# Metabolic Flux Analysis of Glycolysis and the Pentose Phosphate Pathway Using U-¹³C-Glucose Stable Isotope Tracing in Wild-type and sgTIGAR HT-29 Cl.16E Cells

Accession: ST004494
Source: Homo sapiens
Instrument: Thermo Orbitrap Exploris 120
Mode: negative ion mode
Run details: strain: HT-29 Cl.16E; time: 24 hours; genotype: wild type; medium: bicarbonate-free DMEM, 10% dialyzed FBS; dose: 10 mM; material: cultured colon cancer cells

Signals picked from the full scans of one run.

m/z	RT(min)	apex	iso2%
116.929	3.24	5.9e5	-
199.034	3.24	2.7e5	-
85.004	3.24	3.1e5	-
198.066	3.25	5.0e5	-
143.991	3.25	4.1e5	-
200.073	3.25	5.5e5	-
199.034	3.25	2.8e5	-
130.087	3.26	1.5e6	-
201.076	3.26	6.8e5	-
199.069	3.26	2.7e5	-
154.947	3.26	2.6e5	-
196.059	3.26	1.2e6	-
209.155	3.27	4.8e5	-
251.101	3.27	3.0e5	-
256.068	3.27	2.5e5	-
256.118	3.27	2.8e5	-
255.115	3.27	2.5e5	-
196.059	3.27	1.2e6	-
146.046	3.27	8.5e5	-
102.020	3.27	6.8e5	-
253.145	3.27	2.4e5	-
181.072	3.28	9.5e5	-
89.024	3.29	1.7e6	-
115.059	3.30	9.8e5	-
202.048	3.30	2.9e5	-
217.003	3.31	8.4e5	-
85.004	3.31	4.4e5	-
201.025	3.32	1.5e6	-
234.976	3.32	3.3e5	-
189.040	3.32	7.2e5	-
235.974	3.32	3.0e5	-
448.058	3.32	2.8e5	-
165.019	3.32	2.3e5	-
350.119	3.33	7.8e5	-
203.023	3.33	2.5e5	-
202.049	3.33	1.8e6	-
238.025	3.33	1.7e6	-
487.107	3.33	3.5e5	-
443.060	3.33	2.8e5	-
121.030	3.34	2.9e5	-
463.063	3.34	2.2e5	-
401.094	3.34	2.3e5	-
421.078	3.35	1.5e6	7
89.024	3.35	1.3e6	-
194.906	3.35	4.7e5	-
112.052	3.35	3.9e5	-
134.047	3.35	2.8e5	-
300.026	3.35	2.6e5	-
249.981	3.35	2.3e5	-
443.131	3.35	2.1e5	-
202.049	3.35	2.0e6	-
119.050	3.35	1.9e6	-
238.025	3.35	1.8e6	-
202.079	3.35	1.3e6	-
116.929	3.35	1.1e6	-
608.160	3.35	1.1e6	7
468.100	3.35	8.2e5	-
441.081	3.35	7.4e5	-
240.022	3.35	6.4e5	-
281.018	3.35	5.9e5	-
811.217	3.35	5.1e5	19
827.191	3.35	4.6e5	15
602.153	3.35	4.2e5	-
136.077	3.35	4.0e5	-
644.137	3.35	3.9e5	-
992.290	3.35	3.7e5	-
201.071	3.35	3.5e5	-
279.992	3.35	2.8e5	-
847.193	3.35	2.5e5	-
805.209	3.35	2.4e5	22
660.111	3.35	2.2e5	30
586.178	3.36	1.8e6	6
93.035	3.36	1.3e6	-
789.235	3.36	1.1e6	9
72.009	3.36	5.2e5	-
181.064	3.36	3.8e5	-
564.184	3.36	2.8e5	-
484.074	3.36	2.3e5	-
457.055	3.36	2.2e5	45
443.078	3.36	2.1e5	-
427.086	3.36	5.5e5	-
624.134	3.36	5.4e5	-
217.991	3.36	4.4e5	-
576.140	3.36	2.7e5	-
266.041	3.36	2.2e5	-
119.050	3.36	1.6e6	-
307.112	3.36	1.4e6	-
349.102	3.36	1.2e6	-
218.022	3.36	3.9e5	-
690.164	3.36	2.8e5	-
263.073	3.36	2.8e5	-
671.156	3.36	2.5e5	-
203.052	3.36	2.3e5	-
322.078	3.36	2.2e5	-
229.135	3.37	7.7e5	-
203.087	3.37	6.2e5	-
74.025	3.37	5.5e5	-
186.997	3.37	3.4e5	-
362.146	3.37	5.8e5	-
187.092	3.38	5.5e5	-
211.000	3.38	2.3e5	-
181.072	3.38	1.7e6	-
371.137	3.38	8.5e5	-
310.100	3.38	2.2e5	-
284.052	3.39	1.1e6	-
366.055	3.39	5.5e5	-
375.141	3.39	5.1e5	-
448.058	3.39	3.4e5	-
201.026	3.40	1.5e6	4
92.928	3.40	2.2e5	-
116.972	3.41	2.4e5	-
94.925	3.41	2.3e5	-
92.928	3.41	8.4e5	-
116.063	3.41	5.9e5	-
117.066	3.41	3.1e5	-
119.947	3.42	1.1e6	-
121.944	3.42	3.2e5	-
136.892	3.42	2.1e6	-
199.805	3.42	1.7e6	-
94.925	3.42	1.3e6	-
153.869	3.42	1.3e6	-
162.839	3.42	9.1e5	-
116.929	3.42	7.3e5	-
116.072	3.43	1.7e6	-
209.949	3.43	9.9e5	-
201.802	3.43	4.4e5	-
177.903	3.43	2.1e5	-
153.869	3.43	1.2e6	-
182.930	3.43	1.1e6	48
155.866	3.43	9.3e5	-
119.073	3.43	8.8e5	-
310.935	3.43	2.2e5	-
174.840	3.43	2.1e5	-
170.833	3.44	9.5e5	-
308.938	3.44	3.5e5	-
144.866	3.44	2.4e5	-
502.633	3.44	2.4e5	-
80.917	3.44	2.4e5	-
576.565	3.44	2.2e5	-
135.895	3.44	2.0e6	30
217.048	3.44	1.5e6	34
128.892	3.44	1.3e6	-
132.900	3.44	8.6e5	-
208.845	3.44	6.0e5	-
273.989	3.44	4.7e5	-
172.830	3.44	4.3e5	-
211.073	3.44	3.8e5	-
328.757	3.44	2.6e5	-
326.760	3.44	2.6e5	-
562.588	3.44	2.5e5	-
223.068	3.44	2.2e5	-
444.674	3.44	2.2e5	-
174.829	3.44	2.1e5	-
516.609	3.44	2.1e5	-
268.801	3.45	1.8e6	-
283.081	3.45	1.2e6	-
266.804	3.45	1.1e6	-
270.798	3.45	1.0e6	-
210.842	3.45	8.4e5	-
285.001	3.45	7.3e5	-
150.887	3.45	6.4e5	-
247.104	3.45	5.9e5	-
152.884	3.45	5.3e5	-
257.819	3.45	4.9e5	-
255.822	3.45	4.5e5	-
212.839	3.45	4.3e5	-
275.987	3.45	3.8e5	-
272.795	3.45	3.6e5	-
285.078	3.45	3.6e5	-
518.607	3.45	3.3e5	-
345.933	3.45	3.3e5	-
346.932	3.45	3.3e5	-
174.861	3.45	3.2e5	-
578.562	3.45	3.1e5	-
342.934	3.45	3.1e5	-
284.775	3.45	3.1e5	-
560.591	3.45	3.1e5	-
286.772	3.45	3.0e5	-
200.806	3.45	2.8e5	-
442.677	3.45	2.7e5	-
154.881	3.45	2.6e5	-
198.809	3.45	2.5e5	-
458.651	3.45	2.3e5	-
182.862	3.45	2.2e5	-
179.860	3.45	2.2e5	-
810.397	3.45	2.1e5	-
166.835	3.45	2.2e6	-
155.911	3.45	1.3e6	63
166.836	3.45	1.3e6	-
372.129	3.45	1.2e6	27
222.047	3.45	1.2e6	-
194.906	3.45	1.1e6	-
168.832	3.45	1.0e6	-
378.142	3.45	9.6e5	-
96.922	3.45	9.6e5	-
164.838	3.45	9.2e5	-
271.039	3.45	8.0e5	-
483.119	3.45	7.8e5	-
74.024	3.45	7.2e5	-
367.027	3.45	7.1e5	-
